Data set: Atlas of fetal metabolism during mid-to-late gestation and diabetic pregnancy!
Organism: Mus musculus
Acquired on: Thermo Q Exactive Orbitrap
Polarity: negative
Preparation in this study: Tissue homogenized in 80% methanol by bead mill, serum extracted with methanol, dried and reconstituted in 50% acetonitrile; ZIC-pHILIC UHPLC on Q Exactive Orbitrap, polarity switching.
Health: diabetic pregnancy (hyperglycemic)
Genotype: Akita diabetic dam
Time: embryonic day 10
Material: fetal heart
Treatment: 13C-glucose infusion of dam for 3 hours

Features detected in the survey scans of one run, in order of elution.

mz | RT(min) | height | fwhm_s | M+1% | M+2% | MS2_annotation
480.138 | 5.89 | 6.4e5 | 16 | 18 | - |
239.565 | 5.89 | 5.7e5 | 16 | 17 | - |
114.054 | 5.94 | 7.6e6 | 28 | 5 | 1 |
180.065 | 6.05 | 3.5e6 | 29 | 9 | - |
149.044 | 6.05 | 9.6e5 | 38 | 5 | - |
179.054 | 6.21 | 1.4e6 | 71 | - | - |
222.097 | 6.26 | 1.0e6 | 26 | 8 | - |
101.023 | 6.26 | 7.7e5 | 26 | 4 | - |
116.034 | 6.32 | 1.3e6 | 26 | 4 | - |
96.968 | 6.42 | 4.8e6 | 10 | - | - |
316.002 | 6.48 | 1.0e6 | 13 | - | - |
318.000 | 6.48 | 9.9e5 | 13 | 13 | - |
162.837 | 6.48 | 7.3e5 | 23 | - | - |
203.091 | 6.48 | 5.9e5 | 13 | - | - |
139.042 | 6.48 | 5.4e5 | 48 | - | - |
96.968 | 6.53 | 1.9e7 | 10 | - | - |
272.053 | 6.53 | 1.1e7 | 19 | 9 | 34 |
135.028 | 6.53 | 9.2e6 | 52 | 7 | 1 |
287.051 | 6.53 | 1.2e6 | 19 | 11 | 3 |
133.012 | 6.53 | 7.7e5 | 26 | 5 | 9 |
196.073 | 6.53 | 6.0e5 | 19 | 10 | 37 |
173.080 | 6.59 | 2.3e6 | 13 | 8 | - |
173.091 | 6.59 | 1.5e6 | 23 | 7 | - |
163.023 | 6.59 | 1.1e6 | 22 | 6 | - |
208.933 | 6.59 | 6.4e5 | 13 | - | - |
245.042 | 6.64 | 3.9e6 | 16 | 8 | 2 |
167.019 | 6.64 | 2.1e6 | 23 | 6 | - |
197.020 | 6.64 | 2.0e6 | 16 | 5 | - |
246.056 | 6.64 | 1.9e6 | 48 | 7 | 47 |
92.926 | 6.64 | 1.1e6 | 23 | - | - |
94.923 | 6.64 | 8.3e5 | 23 | - | - |
98.965 | 6.69 | 1.0e7 | 19 | - | - |
217.047 | 6.69 | 5.1e6 | 26 | 13 | 7 |
223.067 | 6.69 | 1.3e6 | 26 | - | - |
411.080 | 6.69 | 1.2e6 | 16 | 12 | - |
305.043 | 6.69 | 6.9e5 | 29 | 13 | 5 |
157.035 | 6.86 | 8.6e5 | 35 | - | - |
118.049 | 7.01 | 1.6e7 | 19 | 4 | - |
72.942 | 7.07 | 1.5e6 | 26 | - | - |
70.944 | 7.07 | 8.9e5 | 26 | - | - |
381.070 | 7.12 | 5.5e6 | 19 | 12 | 3 |
195.049 | 7.18 | 4.0e7 | 19 | 7 | 1 |
96.968 | 7.18 | 3.9e7 | 42 | 1 | 37 |
292.071 | 7.18 | 3.4e6 | 16 | 10 | 32 |
133.050 | 7.18 | 3.1e6 | 29 | - | - |
130.060 | 7.18 | 2.7e6 | 25 | 5 | - |
115.002 | 7.18 | 2.0e6 | 55 | 5 | - |
166.037 | 7.18 | 1.4e6 | 12 | - | - |
190.031 | 7.18 | 1.2e6 | 22 | - | - |
242.078 | 7.18 | 1.1e6 | 16 | - | - |
275.053 | 7.18 | 7.5e5 | 29 | 9 | 29 |
223.054 | 7.18 | 7.1e5 | 16 | 27 | 37 |
215.065 | 7.18 | 6.5e5 | 12 | 26 | 31 |
215.031 | 7.23 | 1.1e8 | 16 | - | - |
221.051 | 7.23 | 7.4e7 | 16 | - | - |
217.029 | 7.23 | 3.7e7 | 16 | 26 | 19 |
216.035 | 7.23 | 3.0e7 | 16 | - | - |
223.048 | 7.23 | 2.6e7 | 16 | - | - |
217.037 | 7.23 | 2.2e7 | 16 | - | - |
218.041 | 7.23 | 1.8e7 | 16 | 23 | 33 |
220.048 | 7.23 | 7.0e6 | 16 | - | - |
165.039 | 7.23 | 4.2e6 | 13 | 5 | - |
222.045 | 7.23 | 2.3e6 | 16 | - | - |
160.840 | 7.23 | 1.5e6 | 16 | - | - |
159.064 | 7.23 | 1.5e6 | 13 | 8 | - |
258.981 | 7.23 | 1.1e6 | 9 | - | - |
260.979 | 7.23 | 1.0e6 | 9 | 29 | - |
187.059 | 7.23 | 8.7e5 | 13 | - | - |
266.999 | 7.23 | 6.8e5 | 9 | - | - |
265.001 | 7.23 | 6.4e5 | 13 | - | - |
381.108 | 7.23 | 6.4e5 | 12 | - | - |
189.075 | 7.23 | 5.5e5 | 22 | - | - |
181.964 | 7.23 | 5.4e5 | 9 | - | - |
201.070 | 7.23 | 5.4e5 | 34 | - | - |
124.006 | 7.28 | 8.2e7 | 9 | 4 | 8 |
162.837 | 7.28 | 1.5e6 | 16 | - | - |
155.008 | 7.28 | 1.5e6 | 16 | - | - |
205.034 | 7.28 | 1.4e6 | 16 | 17 | 11 |
318.094 | 7.28 | 1.1e6 | 15 | 12 | - |
171.005 | 7.28 | 6.1e5 | 15 | - | - |
124.000 | 7.33 | 1.1e6 | 12 | - | - |
123.988 | 7.33 | 8.5e5 | 15 | - | - |
91.049 | 7.33 | 5.5e5 | 19 | - | - |
124.006 | 7.39 | 1.5e8 | 15 | 0 | 4 |
249.021 | 7.39 | 1.2e7 | 19 | 3 | 9 |
88.039 | 7.39 | 3.3e6 | 19 | 6 | 4 |
197.806 | 7.39 | 2.2e6 | 18 | - | - |
195.809 | 7.39 | 1.6e6 | 18 | - | - |
499.049 | 7.39 | 1.2e6 | 19 | 10 | 16 |
199.803 | 7.39 | 1.0e6 | 18 | - | - |
125.005 | 7.39 | 9.8e5 | 22 | - | - |
79.955 | 7.39 | 9.0e5 | 22 | - | - |
624.063 | 7.39 | 5.4e5 | 19 | 18 | 24 |
304.069 | 7.43 | 3.2e6 | 25 | 30 | 4 |
310.089 | 7.43 | 2.0e6 | 25 | - | - |
89.023 | 7.43 | 1.8e6 | 43 | 14 | 10 |
124.001 | 7.43 | 1.1e6 | 22 | - | - |
123.990 | 7.43 | 1.1e6 | 19 | - | - |
92.033 | 7.43 | 1.0e6 | 31 | - | - |
179.054 | 7.43 | 1.0e6 | 31 | - | - |
185.075 | 7.43 | 7.4e5 | 28 | - | - |
346.054 | 7.48 | 3.4e6 | 18 | 15 | 8 |
662.099 | 7.48 | 1.5e6 | 18 | 26 | 13 |
124.021 | 7.48 | 9.4e5 | 12 | - | - |
123.991 | 7.48 | 8.0e5 | 15 | - | - |
113.023 | 7.48 | 6.5e5 | 28 | - | - |
471.068 | 7.48 | 6.0e5 | 18 | 15 | - |
101.023 | 7.48 | 5.9e5 | 31 | - | - |
307.079 | 7.48 | 5.6e5 | 38 | 26 | - |
270.075 | 7.48 | 5.5e5 | 15 | 12 | 11 |
145.060 | 7.54 | 2.3e7 | 18 | 9 | 7 |
108.011 | 7.54 | 1.7e6 | 22 | - | - |
127.050 | 7.54 | 5.9e5 | 18 | 11 | - |
131.044 | 7.59 | 8.2e6 | 19 | 4 | - |
325.124 | 7.59 | 1.3e6 | 16 | 35 | 30 |
271.003 | 7.59 | 1.1e6 | 18 | - | - |
331.144 | 7.59 | 8.4e5 | 19 | 11 | 9 |
288.074 | 7.59 | 8.2e5 | 19 | 29 | 19 |
311.108 | 7.59 | 7.9e5 | 16 | 31 | 21 |
113.034 | 7.59 | 5.9e5 | 19 | - | - |
165.018 | 7.64 | 2.0e7 | 19 | 8 | 1 |
121.028 | 7.64 | 5.4e6 | 47 | 7 | - |
218.065 | 7.64 | 9.3e5 | 19 | 21 | 19 |
431.089 | 7.64 | 6.6e5 | 16 | 12 | - |
466.121 | 7.64 | 5.6e5 | 16 | - | - |
154.060 | 7.69 | 3.1e6 | 41 | 5 | - |
306.075 | 7.75 | 3.7e6 | 22 | - | - |
263.008 | 7.75 | 2.1e6 | 16 | 5 | - |
197.806 | 7.75 | 1.2e6 | 13 | - | - |
195.809 | 7.75 | 8.5e5 | 13 | - | - |
341.107 | 7.75 | 7.6e5 | 22 | 15 | - |
130.999 | 7.75 | 6.5e5 | 19 | - | - |
146.044 | 7.80 | 1.8e7 | 10 | - | - |
286.059 | 7.80 | 8.4e6 | 19 | 28 | 21 |
292.079 | 7.80 | 5.5e6 | 19 | 2 | 4 |
188.055 | 7.80 | 1.6e6 | 19 | 10 | 5 |
289.069 | 7.80 | 1.3e6 | 19 | 26 | 4 |
166.053 | 7.80 | 1.2e6 | 98 | - | - |
231.061 | 7.80 | 1.0e6 | 19 | 10 | 6 |
145.049 | 7.80 | 6.7e5 | 22 | 18 | - |
291.076 | 7.80 | 5.7e5 | 19 | - | - |
166.016 | 7.80 | 5.5e5 | 19 | - | - |
214.047 | 7.85 | 1.9e6 | 22 | 5 | 2 |
94.979 | 7.85 | 1.7e6 | 60 | - | - |
104.034 | 7.90 | 2.5e6 | 19 | - | - |
261.072 | 7.90 | 1.1e6 | 16 | 17 | 15 |
146.044 | 7.96 | 4.4e7 | 15 | - | - |
148.051 | 7.96 | 1.3e7 | 19 | - | - |
147.048 | 7.96 | 1.2e7 | 19 | - | - |
244.058 | 7.96 | 9.9e6 | 19 | 7 | 2 |
96.968 | 7.96 | 7.8e6 | 22 | - | - |
149.054 | 7.96 | 3.3e6 | 19 | - | - |
182.057 | 7.96 | 2.3e6 | 19 | 5 | - |
128.034 | 7.96 | 1.8e6 | 22 | - | - |
150.058 | 7.96 | 1.0e6 | 19 | 13 | - |
102.054 | 7.96 | 1.0e6 | 19 | - | - |
78.957 | 7.96 | 7.0e5 | 22 | - | - |
329.110 | 7.96 | 6.3e5 | 19 | 33 | - |
110.984 | 8.01 | 1.6e6 | 19 | - | - |
156.028 | 8.01 | 1.2e6 | 19 | 7 | - |
174.039 | 8.11 | 2.0e7 | 19 | 10 | 6 |
160.060 | 8.11 | 2.7e6 | 19 | 6 | - |
197.806 | 8.11 | 9.8e5 | 16 | - | - |
132.028 | 8.16 | 2.0e7 | 19 | - | - |
133.032 | 8.16 | 5.4e6 | 19 | - | - |
134.035 | 8.16 | 3.7e6 | 19 | - | - |
135.039 | 8.16 | 1.1e6 | 19 | 11 | - |
161.044 | 8.21 | 1.6e6 | 41 | 6 | - |
159.028 | 8.21 | 8.2e5 | 26 | 7 | - |
131.033 | 8.27 | 9.0e5 | 23 | 6 | - |
181.013 | 8.27 | 7.1e5 | 26 | 8 | - |
147.028 | 8.32 | 5.3e6 | 39 | - | - |
171.005 | 8.32 | 1.7e6 | 16 | 8 | 5 |
166.013 | 8.32 | 9.1e5 | 13 | - | - |
274.103 | 8.32 | 8.4e5 | 16 | 14 | 6 |
191.018 | 8.38 | 6.9e6 | 29 | 7 | 1 |
129.018 | 8.38 | 2.9e6 | 33 | 6 | 1 |
80.973 | 8.38 | 1.1e6 | 20 | - | - |
209.029 | 8.43 | 3.2e6 | 26 | 6 | 4 |
401.055 | 8.43 | 9.8e5 | 20 | 14 | 4 |
419.066 | 8.43 | 7.4e5 | 20 | 13 | 29 |
210.027 | 8.54 | 3.7e6 | 20 | 3 | 1 |
606.071 | 8.54 | 2.7e6 | 16 | 32 | 27 |
612.091 | 8.54 | 6.6e5 | 16 | 30 | 29 |
609.081 | 8.54 | 5.7e5 | 16 | 56 | - |
166.013 | 8.59 | 1.2e6 | 23 | 7 | - |
168.989 | 8.59 | 5.8e5 | 17 | 14 | - |
117.018 | 8.65 | 4.5e6 | 17 | 12 | 6 |
281.030 | 8.70 | 9.2e5 | 13 | - | - |
96.968 | 8.76 | 1.2e7 | 13 | - | - |
140.010 | 8.76 | 9.6e6 | 16 | 2 | 1 |
78.957 | 8.76 | 1.5e6 | 13 | - | - |
145.012 | 8.76 | 1.2e6 | 16 | 18 | 21 |
237.987 | 8.81 | 2.1e6 | 17 | - | - |
78.957 | 8.87 | 1.9e7 | 26 | - | - |
161.007 | 8.87 | 1.6e6 | 17 | 5 | - |
96.958 | 8.87 | 1.1e6 | 16 | - | - |
96.942 | 8.87 | 7.1e5 | 16 | - | - |
158.924 | 8.92 | 2.2e6 | 13 | - | - |
96.957 | 8.92 | 1.8e6 | 13 | - | - |
194.913 | 8.92 | 1.4e6 | 23 | - | - |
96.943 | 8.92 | 9.7e5 | 13 | - | - |
194.872 | 8.92 | 7.3e5 | 13 | - | - |
96.971 | 8.92 | 6.4e5 | 23 | 7 | - |
194.945 | 8.98 | 2.7e8 | 19 | 0 | 2 |
96.968 | 8.98 | 2.4e8 | 23 | 0 | 1 |
292.922 | 8.98 | 1.1e8 | 19 | 1 | 3 |
176.934 | 8.98 | 7.1e7 | 19 | 0 | 1 |
390.898 | 8.98 | 1.8e7 | 19 | 1 | 3 |
488.875 | 8.98 | 3.5e6 | 26 | - | - |
586.851 | 8.98 | 1.0e6 | 29 | - | - |
133.012 | 9.03 | 3.2e6 | 10 | - | - |
96.979 | 9.03 | 1.6e6 | 29 | - | - |
194.916 | 9.03 | 1.5e6 | 26 | - | - |
103.002 | 9.03 | 1.3e6 | 23 | - | - |
194.977 | 9.03 | 1.2e6 | 19 | - | - |
135.019 | 9.03 | 6.7e5 | 13 | - | - |
175.023 | 9.03 | 6.4e5 | 23 | - | - |
216.927 | 9.03 | 5.6e5 | 26 | - | - |
96.980 | 9.03 | 5.6e5 | 23 | - | - |
96.957 | 9.08 | 1.9e6 | 20 | - | - |
96.965 | 9.08 | 1.6e6 | 26 | - | - |
96.993 | 9.08 | 9.7e5 | 16 | - | - |
96.981 | 9.08 | 6.1e5 | 23 | - | - |
195.016 | 9.08 | 5.9e5 | 16 | - | - |
115.002 | 9.14 | 1.3e6 | 13 | - | - |
133.012 | 9.19 | 1.3e7 | 17 | - | - |
134.016 | 9.19 | 3.7e6 | 20 | - | - |
135.019 | 9.19 | 2.6e6 | 17 | 17 | 3 |
136.023 | 9.19 | 7.5e5 | 14 | 9 | - |
414.844 | 9.19 | 5.7e5 | 40 | - | - |
165.018 | 9.25 | 5.5e6 | 20 | 8 | - |
512.820 | 9.25 | 1.8e6 | 40 | 6 | 5 |
200.985 | 9.25 | 7.2e5 | 20 | 7 | - |
610.796 | 9.31 | 7.8e5 | 30 | 7 | 5 |
168.989 | 9.37 | 6.4e5 | 17 | 14 | - |
207.013 | 9.42 | 4.8e6 | 27 | 6 | - |
135.028 | 9.42 | 4.8e6 | 33 | 5 | 1 |
412.880 | 9.42 | 9.3e5 | 73 | - | - |
304.990 | 9.42 | 8.2e5 | 27 | 7 | - |
152.985 | 9.48 | 2.0e6 | 20 | 3 | 4 |
181.013 | 9.48 | 6.1e5 | 20 | 8 | - |
183.003 | 9.53 | 1.3e6 | 23 | 6 | - |
139.013 | 9.53 | 9.5e5 | 23 | 4 | - |
565.045 | 9.53 | 6.4e5 | 20 | 50 | - | Uridine diphosphate glucose, C15H24N2O17P2 [M-H]-
314.904 | 9.59 | 5.6e5 | 84 | - | - |
259.021 | 9.75 | 1.2e6 | 20 | 28 | 23 |
265.041 | 9.75 | 6.3e5 | 17 | - | - |
356.998 | 9.75 | 6.2e5 | 20 | 28 | 25 |
401.058 | 9.98 | 5.7e5 | 14 | 12 | - |
96.968 | 10.04 | 7.1e6 | 31 | - | - |
88.986 | 10.09 | 1.3e6 | 11 | - | - |
200.985 | 10.15 | 1.2e6 | 21 | 7 | 4 |
611.141 | 10.21 | 2.8e6 | 17 | 26 | 9 |
305.067 | 10.21 | 7.0e5 | 17 | 25 | - |
88.986 | 10.32 | 1.8e7 | 17 | 2 | 1 |
186.963 | 10.32 | 2.7e6 | 20 | 2 | 1 |
138.969 | 10.43 | 3.1e6 | 20 | 2 | 4 |
96.958 | 10.48 | 1.7e7 | 13 | 0 | 6 |
96.968 | 10.48 | 3.4e6 | 10 | - | - |
194.926 | 10.54 | 3.0e7 | 20 | 0 | 9 |
216.908 | 10.54 | 1.8e6 | 20 | - | - |
314.875 | 10.54 | 8.5e5 | 13 | - | - |
96.968 | 10.65 | 3.4e6 | 13 | - | - |
194.935 | 10.70 | 1.1e6 | 33 | - | - |
173.008 | 10.82 | 3.7e6 | 17 | 19 | 17 |
96.968 | 10.82 | 3.3e6 | 44 | - | - |
129.018 | 10.82 | 1.3e6 | 17 | - | - |
191.018 | 10.87 | 8.8e5 | 41 | 12 | 6 |
194.945 | 10.93 | 9.8e5 | 48 | - | - |
175.023 | 10.99 | 1.7e6 | 17 | 6 | - |
209.008 | 10.99 | 6.5e5 | 14 | 10 | - |
183.003 | 11.10 | 6.6e5 | 17 | 6 | 4 |
139.013 | 11.10 | 6.3e5 | 14 | 5 | 3 |
117.018 | 11.33 | 3.7e6 | 17 | 4 | 1 |
161.008 | 11.33 | 1.4e6 | 17 | 5 | - |
96.968 | 11.39 | 2.4e6 | 17 | - | - |
129.018 | 11.67 | 7.0e5 | 17 | 5 | - |
194.904 | 11.85 | 6.4e5 | 45 | - | - |
116.927 | 11.96 | 1.8e6 | 48 | - | - |
140.981 | 11.96 | 1.3e6 | 18 | 5 | - |
112.002 | 12.31 | 1.2e6 | 17 | 4 | - |
183.987 | 12.31 | 8.4e5 | 20 | 7 | - |
265.056 | 12.31 | 5.4e5 | 30 | 6 | - |
145.097 | 12.37 | 7.6e6 | 20 | 6 | - |
209.008 | 12.42 | 1.1e6 | 17 | 9 | 3 |
173.103 | 12.93 | 5.5e6 | 27 | 7 | - |
196.975 | 13.15 | 8.9e5 | 17 | 4 | 4 |
166.053 | 13.67 | 1.2e6 | 48 | - | - |
238.890 | 13.96 | 1.1e6 | 28 | - | - |
318.856 | 14.37 | 7.4e5 | 24 | - | - |
166.053 | 14.66 | 1.3e6 | 59 | - | - |
166.053 | 15.23 | 1.3e6 | 31 | - | - |
166.053 | 15.63 | 1.4e6 | 17 | - | - |
166.053 | 15.92 | 1.4e6 | 17 | - | - |
166.053 | 16.71 | 1.4e6 | 51 | - | - |
144.974 | 17.67 | 2.5e6 | 13 | - | - |
100.984 | 17.73 | 1.4e7 | 13 | - | - |
100.000 | 17.96 | 2.0e6 | 13 | - | - |
140.976 | 18.11 | 2.3e7 | 22 | 1 | 1 |
80.010 | 18.11 | 1.8e6 | 59 | - | - |
187.954 | 18.11 | 1.6e6 | 45 | 17 | - |
123.969 | 18.11 | 1.0e6 | 55 | - | - |
462.866 | 18.11 | 5.7e5 | 36 | - | - |
96.987 | 18.16 | 1.9e6 | 43 | - | - |
246.941 | 18.16 | 1.9e6 | 42 | - | - |
293.918 | 18.16 | 1.6e6 | 39 | - | - |
188.964 | 18.16 | 8.6e5 | 15 | - | - |
122.980 | 18.16 | 8.4e5 | 15 | - | - |
188.947 | 18.16 | 7.8e5 | 45 | - | - |
228.940 | 18.16 | 7.8e5 | 39 | - | - |
228.889 | 18.16 | 7.0e5 | 15 | - | - |
188.945 | 18.16 | 6.8e5 | 45 | - | - |
188.907 | 18.16 | 6.7e5 | 33 | - | - |
122.950 | 18.16 | 6.3e5 | 24 | - | - |
100.994 | 18.16 | 5.8e5 | 15 | - | - |
122.969 | 18.16 | 5.7e5 | 46 | - | - |
400.887 | 18.16 | 5.7e5 | 33 | - | - |
400.949 | 18.16 | 5.6e5 | 15 | - | - |
100.984 | 18.21 | 6.9e7 | 31 | 1 | 1 |
162.958 | 18.21 | 4.6e7 | 45 | - | - |
166.956 | 18.21 | 4.0e7 | 52 | - | - |
206.948 | 18.21 | 3.4e7 | 49 | 3 | - |
312.913 | 18.21 | 2.7e7 | 42 | 4 | 2 |
171.959 | 18.21 | 1.2e7 | 45 | 3 | - |
378.884 | 18.21 | 5.5e6 | 39 | - | - |
453.848 | 18.21 | 3.7e6 | 30 | 8 | - |
652.786 | 18.21 | 2.4e6 | 30 | 8 | - |
190.942 | 18.21 | 1.5e6 | 45 | - | - |
188.929 | 18.21 | 1.0e6 | 45 | - | - |
666.277 | 18.21 | 9.9e5 | 30 | 77 | - |
294.919 | 18.21 | 7.2e5 | 39 | - | - |
204.969 | 18.21 | 6.6e5 | 45 | - | - |
739.254 | 18.21 | 6.4e5 | 30 | - | - |
621.812 | 18.21 | 6.4e5 | 27 | - | - |
294.916 | 18.21 | 5.8e5 | 36 | - | - |
168.960 | 18.21 | 5.4e5 | 55 | - | - |
228.930 | 18.26 | 1.5e8 | 42 | 2 | 1 |
400.866 | 18.26 | 1.2e8 | 36 | 5 | 2 |
294.902 | 18.26 | 1.1e8 | 39 | 3 | 2 |
334.895 | 18.26 | 9.2e7 | 39 | 4 | 2 |
347.884 | 18.26 | 4.7e7 | 33 | 5 | - |
440.858 | 18.26 | 3.6e7 | 36 | 5 | 3 |
612.793 | 18.26 | 2.8e7 | 30 | 8 | 3 |
184.966 | 18.26 | 2.8e7 | 52 | 3 | - |
506.829 | 18.26 | 2.4e7 | 36 | 7 | 3 |
144.974 | 18.26 | 2.2e7 | 39 | 2 | 1 |
824.721 | 18.26 | 1.7e7 | 30 | 10 | 5 |
546.822 | 18.26 | 1.2e7 | 36 | 6 | 5 |
718.757 | 18.26 | 1.0e7 | 30 | 10 | 3 |
484.848 | 18.26 | 8.1e6 | 36 | 7 | 3 |
559.811 | 18.26 | 7.9e6 | 30 | 8 | - |
930.685 | 18.26 | 7.8e6 | 30 | 11 | 5 |
665.775 | 18.26 | 6.9e6 | 30 | 11 | - |
579.807 | 18.26 | 6.6e6 | 30 | 11 | - |
268.923 | 18.26 | 5.2e6 | 42 | 4 | - |
685.770 | 18.26 | 4.7e6 | 27 | 11 | - |
165.972 | 18.26 | 4.6e6 | 27 | 3 | - |
314.898 | 18.26 | 4.6e6 | 36 | 7 | - |
632.788 | 18.26 | 4.4e6 | 23 | 7 | - |
183.982 | 18.26 | 4.3e6 | 27 | 3 | - |
348.386 | 18.26 | 4.0e6 | 33 | 64 | - |
100.000 | 18.26 | 3.9e6 | 33 | - | - |
368.382 | 18.26 | 3.9e6 | 30 | 56 | - |
401.367 | 18.26 | 3.8e6 | 30 | 6 | - |
237.931 | 18.26 | 3.7e6 | 42 | 5 | - |
654.784 | 18.26 | 3.3e6 | 23 | 12 | - |
343.895 | 18.26 | 3.1e6 | 36 | 6 | - |
526.825 | 18.26 | 2.7e6 | 23 | 8 | - |
356.902 | 18.26 | 2.7e6 | 42 | 6 | - |
908.703 | 18.26 | 2.4e6 | 30 | 10 | - |
205.964 | 18.26 | 2.4e6 | 27 | - | - |
253.926 | 18.26 | 1.9e6 | 42 | - | - |
844.717 | 18.26 | 1.8e6 | 23 | 14 | - |
877.703 | 18.26 | 1.7e6 | 23 | 13 | - |
295.404 | 18.26 | 1.6e6 | 33 | - | - |
590.811 | 18.26 | 1.6e6 | 33 | - | - |
802.738 | 18.26 | 1.5e6 | 30 | 10 | - |
359.890 | 18.26 | 1.5e6 | 36 | - | - |
760.749 | 18.26 | 1.4e6 | 23 | - | - |
696.775 | 18.26 | 1.3e6 | 30 | - | - |
758.749 | 18.26 | 1.2e6 | 30 | - | - |
897.700 | 18.26 | 1.2e6 | 20 | - | - |
560.313 | 18.26 | 1.2e6 | 27 | 48 | - |
389.875 | 18.26 | 1.2e6 | 33 | - | - |
449.858 | 18.26 | 1.2e6 | 33 | - | - |
749.757 | 18.26 | 1.1e6 | 23 | - | - |
399.882 | 18.26 | 1.1e6 | 36 | - | - |
643.793 | 18.26 | 1.1e6 | 30 | - | - |
633.290 | 18.26 | 9.6e5 | 23 | - | - |
383.887 | 18.26 | 9.2e5 | 36 | - | - |
754.078 | 18.26 | 8.4e5 | 23 | - | - |
122.951 | 18.26 | 8.3e5 | 42 | - | - |
188.910 | 18.26 | 8.2e5 | 39 | - | - |
311.929 | 18.26 | 8.2e5 | 20 | - | - |
81.989 | 18.26 | 8.1e5 | 33 | - | - |
767.409 | 18.26 | 7.8e5 | 23 | - | - |
91.637 | 18.26 | 7.6e5 | 30 | - | - |
124.970 | 18.26 | 7.5e5 | 55 | - | - |
866.713 | 18.26 | 7.3e5 | 20 | - | - |
